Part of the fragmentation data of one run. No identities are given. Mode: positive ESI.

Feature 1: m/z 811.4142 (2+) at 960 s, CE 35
M/Z: 666.170,680.140,680.951,722.640,723.617,728.023,736.656,737.491,788.207,788.991,793.278,794.189,802.001,994.471,995.497,1065.498,1066.501,1164.582,1165.575,1166.575,1221.591,1222.581
Abund: 13,45,9,11,4,8,100,25,18,7,10,4,2,3,4,6,6,12,15,5,5,6

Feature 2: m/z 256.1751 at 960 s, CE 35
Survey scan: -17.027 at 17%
M/Z: 215.067,239.151
Abund: 3,100

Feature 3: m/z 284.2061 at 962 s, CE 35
M/Z: 239.149,266.162
Abund: 100,3

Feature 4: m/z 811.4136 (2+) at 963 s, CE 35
M/Z: 665.843,666.601,680.149,680.941,722.742,727.971,736.617,737.524,788.256,789.026,793.250,794.069,801.819,994.436,995.416,1065.437,1066.515,1164.588,1165.606,1166.564,1221.617,1222.579
Abund: 5,6,41,8,9,6,100,24,14,4,9,4,3,4,3,6,7,12,11,3,5,5

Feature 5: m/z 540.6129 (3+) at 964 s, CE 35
M/Z: 235.312,309.980,327.330,347.046,361.110,379.103,395.100,406.773,420.420,421.230,426.196,438.115,445.144,446.181,492.594,505.042,518.854,519.981,521.904,604.810,736.418,1221.512
Abund: 27,31,51,23,25,100,15,19,28,17,33,22,33,28,64,51,40,21,56,34,25,27

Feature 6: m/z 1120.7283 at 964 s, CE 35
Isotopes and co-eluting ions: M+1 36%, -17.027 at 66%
M/Z: 447.055,608.318,637.024,665.771,678.274,747.802,758.017,762.261,777.852,836.816,875.661,877.702,879.466,889.891,894.376,912.691,970.077,989.925,993.392,1007.400,1010.541,1103.952
Abund: 13,11,17,11,19,4,14,18,11,18,19,32,5,10,5,54,25,100,8,35,23,6

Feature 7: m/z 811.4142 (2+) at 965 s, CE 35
M/Z: 308.177,665.869,666.597,679.761,680.485,681.463,722.681,723.515,728.170,736.344,737.048,737.936,788.267,789.010,793.493,1065.467,1066.620,1164.620,1165.619,1166.702,1221.604,1222.615
Abund: 4,6,11,20,54,4,16,4,8,43,100,4,19,8,14,6,7,14,17,5,5,7

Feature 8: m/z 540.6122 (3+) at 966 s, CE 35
M/Z: 218.161,276.808,290.687,310.180,327.422,334.918,366.196,379.120,424.847,441.159,443.051,481.272,491.727,504.577,509.264,519.667,522.230,523.258,626.516,696.324,736.318,753.769
Abund: 19,21,50,13,17,15,18,100,14,45,21,21,18,65,34,13,41,21,12,32,28,22

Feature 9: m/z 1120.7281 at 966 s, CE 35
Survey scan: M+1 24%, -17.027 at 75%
M/Z: 510.281,665.717,677.757,721.543,766.029,778.029,785.508,789.943,877.998,879.464,890.036,897.403,954.730,964.510,990.086,995.136,1008.010,1010.534,1074.505,1077.883,1100.073,1102.553
Abund: 15,8,17,10,14,39,16,15,27,12,38,6,16,16,100,45,5,16,18,24,11,8

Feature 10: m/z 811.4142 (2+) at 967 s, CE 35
M/Z: 308.219,666.244,680.177,681.061,722.749,727.898,728.554,736.324,737.049,737.997,788.251,788.948,793.553,801.857,1065.551,1066.634,1164.555,1165.516,1166.498,1221.680,1222.642,1223.664
Abund: 3,17,49,11,14,5,3,31,100,4,16,9,6,3,5,7,13,14,6,7,7,3

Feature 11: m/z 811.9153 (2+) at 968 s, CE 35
M/Z: 666.333,667.094,680.248,681.021,722.868,723.572,728.170,736.787,737.517,788.389,789.175,793.356,794.097,802.097,994.514,995.518,1066.515,1164.759,1165.588,1166.537,1222.646,1223.619
Abund: 13,3,46,19,12,6,6,100,42,18,7,4,9,8,3,4,8,10,18,8,7,4

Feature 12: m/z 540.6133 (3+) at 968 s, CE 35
M/Z: 309.221,310.180,310.944,377.739,378.545,379.151,405.293,421.303,428.188,447.891,504.373,505.455,511.994,522.768,660.015,679.963,735.287,736.342,753.100,811.333,862.328,943.505
Abund: 16,19,21,43,18,100,37,40,32,49,86,24,18,30,57,30,45,72,53,22,33,18

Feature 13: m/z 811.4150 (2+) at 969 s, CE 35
M/Z: 308.294,666.125,666.906,679.781,680.510,722.775,728.163,736.746,737.510,788.237,788.971,793.570,801.765,995.648,1065.544,1066.585,1067.522,1164.531,1165.516,1166.696,1221.469,1222.526
Abund: 3,12,4,18,38,14,5,100,19,18,7,10,3,3,7,7,3,9,16,4,4,5

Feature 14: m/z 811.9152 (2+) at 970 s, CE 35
M/Z: 666.262,667.034,680.208,680.974,722.888,723.699,736.763,737.473,788.612,793.247,794.097,802.265,995.503,1065.490,1066.552,1067.554,1164.640,1165.550,1166.521,1221.615,1222.661,1223.646
Abund: 14,9,50,32,13,9,100,73,28,5,10,8,5,5,11,4,9,21,10,4,11,6

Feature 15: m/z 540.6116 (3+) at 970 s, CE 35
M/Z: 283.114,343.860,361.595,378.324,379.346,409.486,417.208,436.237,478.381,485.525,497.909,522.193,523.268,524.114,529.842,626.529,657.636,736.464,863.305,936.483,950.415,968.335
Abund: 33,13,40,14,50,27,8,14,13,20,14,7,35,13,35,23,9,100,22,11,18,20

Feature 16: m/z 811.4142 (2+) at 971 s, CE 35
M/Z: 666.235,680.216,681.025,722.744,723.604,728.104,736.753,737.579,788.607,793.654,794.641,802.291,994.438,995.537,1065.505,1066.561,1164.588,1165.531,1166.548,1221.533,1222.555,1223.599
Abund: 13,40,12,10,4,3,100,39,20,13,3,5,3,4,4,7,8,16,7,5,9,3

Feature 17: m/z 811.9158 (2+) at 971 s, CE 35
M/Z: 666.226,667.168,680.228,681.052,723.063,728.666,736.789,737.533,788.687,793.299,794.083,802.239,994.503,995.425,1065.583,1066.514,1164.505,1165.569,1166.583,1221.681,1222.660,1223.616
Abund: 14,5,47,23,20,7,100,55,22,4,9,8,3,5,5,8,9,21,9,4,8,4

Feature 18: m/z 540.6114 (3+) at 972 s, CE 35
M/Z: 170.693,245.233,276.238,343.210,349.092,360.261,378.279,421.144,425.258,437.076,440.448,472.014,481.321,485.964,491.430,493.461,497.831,523.933,625.999,723.854,736.317,867.957
Abund: 18,24,32,15,19,21,100,23,19,20,20,33,87,18,29,13,35,66,35,14,54,18

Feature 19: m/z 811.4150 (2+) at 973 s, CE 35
M/Z: 665.824,666.572,680.179,680.969,722.350,722.992,728.066,736.656,737.467,788.287,789.052,793.239,793.980,802.021,994.460,1065.475,1066.500,1164.578,1165.557,1166.584,1221.490,1222.603
Abund: 6,9,47,13,4,8,8,100,22,18,6,5,7,6,5,5,6,13,15,5,4,5

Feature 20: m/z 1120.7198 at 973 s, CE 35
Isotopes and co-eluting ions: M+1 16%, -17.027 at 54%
M/Z: 432.075,541.435,546.156,766.118,777.730,789.924,824.615,863.590,877.918,892.457,939.448,990.160,1010.382,1035.829,1062.969,1093.892,1102.260
Abund: 17,18,29,72,19,6,15,22,100,19,40,59,18,42,36,26,34

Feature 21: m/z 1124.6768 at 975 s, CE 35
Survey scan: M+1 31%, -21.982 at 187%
M/Z: 994.617,995.584,1037.738,1038.668,1062.776,1065.646,1066.633,1096.822,1105.806,1106.783
Abund: 5,8,2,4,2,58,100,5,15,25

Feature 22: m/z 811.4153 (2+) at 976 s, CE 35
M/Z: 308.255,666.165,667.003,680.173,681.040,722.823,723.649,728.041,736.749,737.512,788.291,788.927,793.174,794.007,801.748,1065.476,1066.539,1164.556,1165.573,1166.542,1221.639,1222.664
Abund: 2,11,3,41,7,13,3,4,100,18,14,5,3,9,4,4,4,10,13,6,5,6

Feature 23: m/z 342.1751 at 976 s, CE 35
M/Z: 163.083,180.061,274.052,310.087,323.839,324.823
Abund: 82,4,45,3,20,100

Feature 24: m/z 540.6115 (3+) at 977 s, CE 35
M/Z: 331.243,333.089,334.000,347.195,376.711,377.975,379.248,412.043,442.949,449.524,471.895,476.304,477.404,503.834,504.863,507.552,522.385,570.126,571.192,701.707,736.500,855.451
Abund: 16,15,11,25,11,100,15,10,21,11,31,11,12,12,12,19,14,20,16,11,15,22

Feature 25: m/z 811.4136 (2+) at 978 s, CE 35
M/Z: 666.235,680.212,680.904,681.531,722.697,727.740,736.727,737.467,787.782,788.488,793.759,801.803,994.492,995.421,1065.455,1066.450,1067.549,1164.592,1165.571,1166.592,1221.539,1222.572
Abund: 14,48,9,3,11,3,100,25,4,16,10,3,3,3,4,5,3,13,13,5,3,6

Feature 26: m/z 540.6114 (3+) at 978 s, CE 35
M/Z: 228.168,247.416,282.149,327.034,347.367,369.253,378.102,379.217,396.305,397.055,402.152,404.900,407.229,443.455,452.074,455.743,469.005,479.929,481.241,497.262,509.860,736.531
Abund: 15,16,24,19,15,14,35,69,28,33,15,29,13,41,16,16,15,15,54,22,45,100

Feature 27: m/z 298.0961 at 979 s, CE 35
M/Z: 136.110,163.129,253.104
Abund: 100,6,9

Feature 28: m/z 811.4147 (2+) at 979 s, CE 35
M/Z: 456.170,666.126,666.945,680.111,680.867,722.676,727.872,736.294,737.008,788.200,789.064,793.210,793.898,801.690,994.502,1065.477,1066.526,1164.535,1165.588,1166.644,1221.624,1222.606
Abund: 4,21,6,76,11,18,10,75,100,27,7,9,6,7,6,12,7,27,18,6,10,7

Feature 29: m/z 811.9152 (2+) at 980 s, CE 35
M/Z: 666.280,667.181,680.216,681.031,722.814,723.526,728.050,736.769,737.498,788.585,793.723,794.513,802.255,994.439,995.518,1065.660,1066.507,1164.485,1165.501,1166.511,1221.643,1222.626
Abund: 11,6,47,20,11,8,5,100,47,23,11,4,10,4,3,5,7,9,18,8,3,8

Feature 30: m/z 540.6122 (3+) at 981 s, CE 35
M/Z: 332.195,361.434,369.541,379.215,437.384,466.952,474.804,477.225,479.859,491.476,493.025,509.931,512.055,523.088,525.923,527.494,558.837,582.786,608.436,626.448,736.797,808.658
Abund: 7,10,5,19,7,6,7,13,5,16,9,16,6,17,40,10,9,29,7,5,100,8

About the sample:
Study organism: Brassica oleracea var. capitata
Mass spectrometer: LTQ-FT (Thermo Fisher Scientific)
Sample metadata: cultivar: YR Tenkuu; tissue: leaf; organism: Brassica oleracea var. capitata
Dataset: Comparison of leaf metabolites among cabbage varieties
